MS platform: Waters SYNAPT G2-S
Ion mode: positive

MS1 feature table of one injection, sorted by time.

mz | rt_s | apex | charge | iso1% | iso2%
835.209 | 443 | 3.7e2 | - | - | -
334.327 | 443 | 6.0e2 | - | - | -
141.034 | 444 | 7.3e2 | - | - | -
1054.248 | 444 | 5.0e2 | - | - | -
873.226 | 444 | 8.5e2 | - | - | -
761.182 | 444 | 7.0e2 | - | - | -
876.227 | 444 | 3.8e2 | - | - | -
875.232 | 444 | 3.9e2 | - | - | -
907.218 | 445 | 8.7e2 | - | - | -
611.157 | 445 | 5.9e2 | - | - | -
81.070 | 446 | 5.4e2 | - | - | -
947.250 | 446 | 4.2e2 | - | - | -
949.228 | 446 | 3.9e2 | - | - | -
611.150 | 447 | 3.9e2 | - | - | -
874.214 | 447 | 3.9e2 | - | - | -
907.230 | 448 | 3.7e2 | - | - | -
1056.246 | 449 | 5.1e2 | - | - | -
981.230 | 449 | 7.4e2 | - | - | -
250.070 | 449 | 5.3e2 | - | - | -
762.187 | 449 | 3.8e2 | - | - | -
347.169 | 450 | 4.5e2 | - | - | -
237.050 | 450 | 7.8e2 | - | - | -
835.194 | 450 | 5.3e2 | 1 | 58 | -
486.484 | 452 | 8.0e2 | 1 | 29 | -
949.240 | 452 | 7.1e2 | 1 | 59 | -
427.060 | 452 | 3.9e2 | - | - | -
947.250 | 452 | 5.0e2 | - | - | -
104.999 | 452 | 4.2e2 | - | - | -
337.086 | 452 | 4.0e2 | - | - | -
982.241 | 452 | 4.8e2 | - | - | -
1097.263 | 452 | 4.0e2 | - | - | -
284.322 | 452 | 5.3e2 | - | - | -
147.044 | 452 | 4.2e2 | - | - | -
1095.275 | 452 | 4.1e2 | - | - | -
1097.277 | 452 | 4.1e2 | - | - | -
762.178 | 452 | 4.1e2 | - | - | -
515.516 | 452 | 4.0e2 | - | - | -
834.212 | 452 | 4.9e2 | - | - | -
173.059 | 452 | 3.9e2 | - | - | -
240.261 | 453 | 4.8e2 | - | - | -
611.164 | 453 | 3.8e2 | - | - | -
163.040 | 453 | 3.6e2 | - | - | -
908.224 | 454 | 7.5e2 | - | - | -
980.231 | 454 | 7.4e2 | - | - | -
875.223 | 454 | 5.7e2 | - | - | -
447.114 | 454 | 3.7e2 | - | - | -
948.248 | 454 | 5.0e2 | - | - | -
981.246 | 454 | 4.0e2 | - | - | -
612.154 | 455 | 5.1e2 | - | - | -
129.034 | 455 | 5.6e2 | - | - | -
687.171 | 455 | 5.4e2 | - | - | -
92.999 | 455 | 7.4e2 | - | - | -
113.004 | 455 | 6.7e2 | - | - | -
536.141 | 455 | 4.9e2 | - | - | -
612.159 | 455 | 4.3e2 | 1 | 46 | -
471.072 | 455 | 4.2e2 | - | - | -
908.214 | 456 | 8.0e2 | - | - | -
182.187 | 456 | 6.4e2 | - | - | -
1056.249 | 456 | 5.2e2 | - | - | -
907.212 | 456 | 8.1e2 | - | - | -
1021.256 | 457 | 6.0e2 | - | - | -
386.308 | 457 | 3.8e2 | - | - | -
874.235 | 457 | 4.3e2 | - | - | -
214.246 | 457 | 5.7e2 | - | - | -
980.232 | 458 | 8.0e2 | 1 | 38 | -
103.020 | 458 | 6.5e2 | - | - | -
459.458 | 458 | 4.2e2 | - | - | -
337.082 | 459 | 5.1e2 | - | - | -
240.226 | 459 | 4.1e2 | - | - | -
761.184 | 459 | 7.3e2 | 1 | 45 | -
1054.250 | 459 | 4.3e2 | - | - | -
687.165 | 462 | 5.1e2 | - | - | -
875.224 | 462 | 5.1e2 | - | - | -
874.218 | 462 | 4.7e2 | - | - | -
947.231 | 462 | 4.9e2 | - | - | -
908.205 | 463 | 4.1e2 | - | - | -
237.050 | 463 | 7.1e2 | - | - | -
161.043 | 463 | 5.8e2 | - | - | -
983.228 | 463 | 4.1e2 | - | - | -
1021.259 | 464 | 5.2e2 | - | - | -
253.025 | 464 | 4.9e2 | - | - | -
237.057 | 464 | 3.9e2 | - | - | -
981.240 | 464 | 4.7e2 | - | - | -
1056.243 | 464 | 4.3e2 | - | - | -
455.099 | 464 | 7.2e2 | - | - | -
103.020 | 464 | 6.0e2 | - | - | -
762.179 | 464 | 3.9e2 | - | - | -
1023.251 | 465 | 4.2e2 | - | - | -
983.240 | 465 | 4.0e2 | - | - | -
949.240 | 465 | 6.0e2 | - | - | -
262.053 | 465 | 4.5e2 | - | - | -
611.156 | 465 | 4.4e2 | - | - | -
459.458 | 465 | 4.2e2 | - | - | -
1055.238 | 465 | 3.7e2 | - | - | -
537.143 | 466 | 4.0e2 | - | - | -
337.087 | 466 | 3.9e2 | - | - | -
93.000 | 466 | 5.4e2 | - | - | -
1055.252 | 466 | 4.2e2 | - | - | -
536.140 | 467 | 4.9e2 | - | - | -
361.078 | 467 | 6.4e2 | - | - | -
1054.239 | 467 | 4.5e2 | - | - | -
337.083 | 467 | 3.7e2 | - | - | -
981.230 | 467 | 6.8e2 | - | - | -
761.189 | 467 | 6.4e2 | - | - | -
948.241 | 467 | 5.7e2 | - | - | -
161.046 | 467 | 5.1e2 | - | - | -
354.155 | 467 | 4.8e2 | - | - | -
161.040 | 468 | 8.7e2 | - | - | -
515.514 | 468 | 4.4e2 | - | - | -
980.218 | 468 | 4.2e2 | - | - | -
950.242 | 468 | 3.8e2 | - | - | -
182.185 | 468 | 7.2e2 | - | - | -
471.071 | 468 | 4.1e2 | - | - | -
949.231 | 469 | 4.4e2 | - | - | -
237.050 | 469 | 6.3e2 | - | - | -
1023.256 | 469 | 4.5e2 | 1 | 58 | -
349.100 | 470 | 7.6e2 | - | - | -
486.482 | 470 | 6.8e2 | - | - | -
908.215 | 470 | 7.8e2 | - | - | -
71.049 | 470 | 5.9e2 | - | - | -
1055.240 | 470 | 4.8e2 | 1 | 85 | -
364.176 | 470 | 4.4e2 | - | - | -
799.208 | 470 | 4.8e2 | - | - | -
1054.245 | 470 | 4.3e2 | 1 | 65 | 95
949.241 | 471 | 6.6e2 | - | - | -
761.181 | 471 | 5.9e2 | - | - | -
834.211 | 471 | 4.5e2 | - | - | -
251.069 | 471 | 4.3e2 | - | - | -
447.114 | 471 | 3.9e2 | - | - | -
687.173 | 471 | 3.8e2 | - | - | -
835.194 | 473 | 4.8e2 | - | - | -
347.168 | 473 | 4.0e2 | - | - | -
459.456 | 475 | 3.9e2 | - | - | -
92.999 | 475 | 6.6e2 | - | - | -
104.999 | 475 | 5.3e2 | - | - | -
324.183 | 475 | 4.5e2 | - | - | -
337.083 | 476 | 4.5e2 | - | - | -
129.034 | 476 | 7.6e2 | - | - | -
250.073 | 476 | 5.6e2 | - | - | -
611.158 | 476 | 4.8e2 | - | - | -
1054.249 | 476 | 4.2e2 | 1 | 92 | 82
337.088 | 476 | 5.5e2 | - | - | -
427.071 | 476 | 4.0e2 | - | - | -
214.247 | 477 | 3.8e2 | - | - | -
1022.254 | 477 | 4.9e2 | - | - | -
349.102 | 477 | 4.7e2 | - | - | -
799.218 | 477 | 3.9e2 | - | - | -
455.099 | 477 | 7.2e2 | - | - | -
947.227 | 477 | 4.1e2 | - | - | -
948.240 | 478 | 5.4e2 | - | - | -
262.057 | 478 | 3.7e2 | - | - | -
349.099 | 478 | 6.6e2 | - | - | -
982.227 | 478 | 5.4e2 | 1 | 84 | -
875.222 | 478 | 5.1e2 | - | - | -
687.169 | 479 | 5.2e2 | - | - | -
237.051 | 479 | 8.1e2 | - | - | -
284.321 | 479 | 4.9e2 | - | - | -
427.065 | 480 | 5.7e2 | - | - | -
799.211 | 480 | 4.2e2 | - | - | -
611.158 | 480 | 5.3e2 | - | - | -
471.073 | 480 | 4.2e2 | - | - | -
324.183 | 480 | 3.7e2 | - | - | -
761.184 | 481 | 6.5e2 | - | - | -
133.029 | 482 | 6.3e2 | - | - | -
354.156 | 483 | 5.2e2 | - | - | -
279.127 | 483 | 6.8e2 | - | - | -
949.242 | 483 | 4.3e2 | 1 | 50 | -
947.249 | 483 | 5.8e2 | - | - | -
1055.241 | 483 | 4.4e2 | - | - | -
212.089 | 483 | 3.9e2 | - | - | -
1023.249 | 483 | 3.7e2 | - | - | -
834.209 | 484 | 3.8e2 | - | - | -
687.168 | 484 | 3.8e2 | - | - | -
1054.238 | 484 | 4.0e2 | - | - | -
760.174 | 485 | 8.0e2 | - | - | -
253.024 | 485 | 3.8e2 | - | - | -
136.011 | 485 | 3.6e2 | - | - | -
906.222 | 485 | 7.4e2 | - | - | -
427.061 | 486 | 4.1e2 | - | - | -
262.055 | 486 | 3.9e2 | - | - | -
982.233 | 486 | 5.9e2 | - | - | -
1054.246 | 486 | 3.9e2 | - | - | -
163.038 | 486 | 5.7e2 | - | - | -
1021.256 | 486 | 5.1e2 | - | - | -
269.107 | 487 | 4.0e2 | - | - | -
237.056 | 487 | 5.6e2 | - | - | -
337.083 | 487 | 5.2e2 | - | - | -
687.167 | 487 | 3.9e2 | - | - | -
237.059 | 488 | 3.9e2 | - | - | -
364.177 | 488 | 3.7e2 | - | - | -
262.053 | 489 | 4.2e2 | - | - | -
486.484 | 489 | 6.8e2 | - | - | -
949.250 | 489 | 4.3e2 | - | - | -
252.030 | 489 | 4.1e2 | - | - | -
515.515 | 490 | 4.7e2 | - | - | -
909.214 | 490 | 4.6e2 | - | - | -
280.111 | 490 | 3.8e2 | - | - | -
980.216 | 490 | 3.6e2 | - | - | -
611.156 | 490 | 4.7e2 | - | - | -
685.180 | 490 | 4.5e2 | - | - | -
